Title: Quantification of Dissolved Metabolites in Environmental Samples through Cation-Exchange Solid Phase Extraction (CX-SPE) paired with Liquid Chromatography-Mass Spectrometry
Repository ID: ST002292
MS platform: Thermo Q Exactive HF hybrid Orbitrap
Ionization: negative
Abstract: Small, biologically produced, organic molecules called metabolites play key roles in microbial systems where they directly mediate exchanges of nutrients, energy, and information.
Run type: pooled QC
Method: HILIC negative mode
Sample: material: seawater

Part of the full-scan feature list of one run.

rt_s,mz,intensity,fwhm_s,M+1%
257,109.029,7.2e4,19,-
257,255.100,5.6e4,8,-
257,223.074,5.3e4,8,-
257,176.094,4.6e4,16,-
257,251.106,4.6e4,13,-
257,205.073,4.4e4,19,-
257,193.073,4.4e4,13,-
257,180.078,4.3e4,8,-
257,164.065,3.9e4,23,-
257,134.055,3.7e4,8,-
258,382.207,3.7e4,44,-
259,123.067,2.3e5,8,-
259,134.072,1.7e5,4,-
259,108.019,1.4e5,8,-
259,94.040,9.0e4,12,-
259,146.046,5.8e4,11,-
259,215.105,4.6e4,17,-
259,257.116,4.5e4,13,-
259,214.110,4.5e4,12,-
259,240.101,3.7e4,7,-
260,61.017,1.5e5,8,-
260,288.910,3.8e4,24,-
262,61.001,1.8e5,9,-
262,243.009,4.8e4,12,-
263,256.029,8.1e4,19,-
263,215.010,3.9e4,25,-
264,242.013,1.6e5,16,-
264,192.030,4.4e4,22,-
265,88.987,6.0e4,122,-
266,66.009,1.8e5,4,-
266,122.035,1.7e5,10,-
266,76.987,5.3e4,5,-
267,94.963,3.7e4,8,-
268,210.501,7.4e4,30,-
268,346.873,3.8e4,20,-
269,200.002,1.6e5,15,-
269,227.461,4.2e4,38,-
269,241.997,3.8e4,17,-
270,61.996,2.4e5,6,-
270,161.035,1.1e5,24,-
